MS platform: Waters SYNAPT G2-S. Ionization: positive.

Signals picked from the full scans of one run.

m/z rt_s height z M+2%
521.261 1133 8.3e2 1 -
158.994 1136 6.4e2 - -
170.126 1137 5.5e2 - -
202.188 1138 8.3e2 - -
185.162 1141 5.1e2 - -
386.740 1141 4.7e2 - -
386.740 1146 5.1e2 - -
491.268 1159 4.5e2 - -
447.248 1162 4.4e2 - -
329.310 1165 4.5e2 - -
170.126 1169 5.8e2 1 -
344.293 1169 1.3e3 - -
365.271 1169 1.1e3 1 -
343.290 1170 5.9e3 - -
240.228 1170 9.9e3 - -
241.231 1171 1.7e3 - -
140.000 1173 4.7e2 - -
329.248 1181 4.5e2 - -
170.126 1183 6.4e2 - -
291.132 1184 4.5e2 - -
447.244 1188 5.5e2 - -
170.126 1192 5.7e2 - -
358.115 1192 1.5e3 - -
868.127 1193 4.5e2 - -
868.119 1197 5.5e2 - -
607.296 1198 5.8e2 1 -
386.740 1198 4.5e2 - -
566.270 1199 4.7e2 - -
870.309 1200 4.5e2 - -
868.120 1201 5.4e2 - -
291.132 1205 5.3e2 - -
329.248 1205 6.1e2 - -
59.060 1205 5.1e2 - -
329.311 1205 5.0e2 - -
111.090 1206 9.4e2 - -
868.123 1210 6.1e2 - -
158.011 1210 5.1e2 - -
170.126 1211 6.7e2 - -
447.243 1211 5.9e2 - -
291.134 1211 5.1e2 - -
386.742 1211 4.9e2 - -
868.128 1212 5.3e2 - -
329.245 1212 1.1e3 - -
272.253 1214 9.0e2 - -
158.995 1216 7.8e2 - -
199.177 1217 1.2e3 1 -
868.118 1218 5.8e2 - -
868.120 1221 5.1e2 - -
111.090 1222 7.5e2 - -
329.247 1226 7.3e2 1 -
868.123 1226 5.5e2 1 -
414.349 1232 5.4e2 1 -
170.126 1232 4.6e2 - -
447.247 1236 5.5e2 - -
386.741 1236 5.4e2 - -
573.934 1236 6.5e2 - -
474.965 1236 4.5e2 - -
260.953 1237 1.5e3 - -
496.948 1237 1.4e3 1 -
214.951 1237 5.5e2 - -
730.918 1237 4.4e2 - -
315.996 1237 1.1e3 - -
258.956 1237 7.3e2 - -
672.876 1237 4.8e2 - -
158.994 1238 1.5e4 - -
140.000 1238 9.7e3 - -
158.010 1238 6.1e3 1 -
374.932 1238 1.6e3 - -
316.980 1238 1.0e3 - -
474.967 1238 5.7e2 - -
514.891 1238 4.6e2 - -
256.960 1238 4.3e4 - -
98.974 1238 3.5e4 1 -
414.946 1238 1.1e4 - -
338.962 1238 3.9e3 1 -
572.933 1238 2.9e3 - -
162.987 1238 4.7e2 - -
415.950 1239 1.1e3 1 -
257.964 1239 2.3e3 - -
299.335 1239 4.6e2 - -
418.939 1239 7.4e2 - -
102.967 1240 7.7e2 - -
420.963 1240 5.4e2 - -
258.965 1240 7.0e2 - -
416.943 1241 4.4e2 - -
532.918 1242 1.1e3 - -
159.998 1242 7.1e2 - -
431.181 1243 7.5e2 - -
456.936 1243 4.8e2 - -
141.003 1244 6.5e2 - -
489.236 1244 2.7e3 - -
447.244 1244 4.8e2 - -
449.214 1245 5.4e2 1 -
814.244 1245 4.8e2 - -
448.210 1245 2.1e3 - -
431.184 1245 1.3e3 - -
453.165 1245 7.4e2 - -
418.940 1245 5.9e2 - -
490.240 1245 7.1e2 - -
814.250 1247 5.3e2 1 -
